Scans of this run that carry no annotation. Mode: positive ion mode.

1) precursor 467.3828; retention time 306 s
346.8519|1000

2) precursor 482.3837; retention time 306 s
165.0911|155
203.1078|69
283.1889|40
424.3317|1000
441.2953|101
465.3385|156
465.3935|78
482.3838|759

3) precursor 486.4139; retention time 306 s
88.1131|283
187.1310|335
311.2547|66
339.2761|69
339.2973|312
427.3690|311
451.3635|160
451.3844|1000
451.4239|80
468.3531|408
468.3700|245

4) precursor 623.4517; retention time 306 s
59.0660|125
223.0485|77
273.2150|113
454.1133|146
510.1903|425
511.1887|1000
547.3892|120
565.4297|122
566.2473|81
567.2283|81
567.2519|367
567.2745|81
605.4647|253
623.4481|107

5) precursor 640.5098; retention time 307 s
293.2089|110
313.2710|95
367.2460|78
455.1279|54
511.1851|125
511.2030|41
567.2537|125
605.4711|281
623.3172|1000
640.5119|82

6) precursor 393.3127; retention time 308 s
149.0164|101
149.0291|679
150.0279|1000
151.0333|204
268.1852|669
292.1680|142

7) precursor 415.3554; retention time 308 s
88.1101|54
151.0754|726
177.0855|114
191.1113|295
205.1335|41
295.1914|98
398.3653|228
415.3568|1000

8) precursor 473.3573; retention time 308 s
413.2544|141
424.3221|143
441.3344|804
473.3542|1000

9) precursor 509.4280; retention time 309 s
59.0645|1000
223.0634|824
446.3848|500
453.1149|336
492.2956|350

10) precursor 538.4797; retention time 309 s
88.1134|442
281.0506|321
283.0464|257
475.3752|1000
521.1212|175
521.1309|436
521.3644|262
538.4832|355

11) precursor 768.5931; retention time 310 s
171.0989|32
227.1288|77
439.3356|37
455.3440|69
477.3280|82
483.3643|83
495.3331|199
523.3491|51
523.3688|86
563.4690|220
733.5566|336
751.5706|386
760.0237|36
768.5961|1000

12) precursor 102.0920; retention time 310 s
58.0686|108
60.0479|1000
60.0845|260
74.0984|73
102.0924|701

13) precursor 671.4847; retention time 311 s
583.3947|177
654.4556|21
654.4708|63
671.4777|1000

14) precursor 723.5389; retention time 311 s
102.1277|92
146.9807|8
534.4156|23
540.4734|173
622.3057|16
664.4287|8
664.4573|185
706.4860|35
723.5350|1000

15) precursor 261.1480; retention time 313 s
59.0659|88
96.9600|113
98.9756|1000
99.9810|655
141.0062|453
159.0013|321
159.0274|48
160.0033|402
160.0362|241
188.0136|209
201.0703|54
219.1064|113
220.0527|57
242.9768|60

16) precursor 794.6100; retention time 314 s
143.1510|44
227.1258|47
477.3185|48
481.3542|118
495.3290|146
503.3352|67
505.3554|51
509.3960|63
523.3640|145
589.4790|265
635.4488|69
759.5661|666
777.5760|577
794.6060|1000

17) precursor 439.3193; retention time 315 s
95.0874|65
221.1215|98
289.1837|75
378.9997|172
397.3119|88
421.3011|136
439.3196|1000

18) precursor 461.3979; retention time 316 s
149.0880|39
165.0916|33
177.0912|172
193.1199|46
277.2242|30
285.2537|36
359.2969|34
383.3600|40
387.3458|42
387.3653|45
403.3714|94
411.3580|92
429.3695|437
461.3950|1000

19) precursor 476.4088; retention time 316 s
167.0695|108
431.3486|1000
476.4073|128

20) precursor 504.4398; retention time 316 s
74.0983|162
149.0183|41
167.0698|58
424.3361|31
431.3537|437
504.4353|1000

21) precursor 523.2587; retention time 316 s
117.0688|40
144.0504|119
159.0779|365
215.0899|164
431.3513|52
523.2578|1000

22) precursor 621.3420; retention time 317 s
215.1448|72
223.0526|257
271.2021|113
279.1134|229
297.1218|60
335.1763|137
415.1813|59
433.1492|48
453.1193|276
509.1877|1000
565.2430|519

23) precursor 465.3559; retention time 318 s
165.0978|85
166.0633|161
167.0689|97
405.3215|41
430.3740|909
432.3569|1000
448.3483|144
448.3769|87
465.3529|326

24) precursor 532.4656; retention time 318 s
88.1161|37
101.1081|357
102.1310|498
431.3511|245
432.3483|82
532.4608|1000

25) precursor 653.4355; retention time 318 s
59.0645|15
119.0887|179
585.1870|272
653.4390|1000

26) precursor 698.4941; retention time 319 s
119.0869|117
362.2412|20
396.2433|21
413.3124|14
413.3325|14
519.3763|31
653.4150|40
653.4438|228
698.4957|1000

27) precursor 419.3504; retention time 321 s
57.0818|12
71.0880|13
125.0590|27
149.0193|94
149.0279|19
153.0540|207
419.3519|1000

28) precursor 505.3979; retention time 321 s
59.0624|111
505.3916|1000

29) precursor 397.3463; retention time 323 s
55.0574|22
97.0664|68
109.0671|102
171.1203|77
177.1235|66
197.1280|55
203.1454|42
299.2374|34
379.3407|38
397.3468|1000

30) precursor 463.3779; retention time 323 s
139.0761|21
177.0930|46
177.1094|72
179.1740|24
342.0157|182
343.0257|66
430.0833|446
430.3768|260
445.3667|356
463.3749|1000

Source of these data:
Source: Homo sapiens
Material: white adipose tissue
Treatment: vehicle control (untreated)
Method: positive ion mode
Title: Metabolomics Workbench ST000675 - GNPS - Effects of rosiglitazone treatment on lipid composition
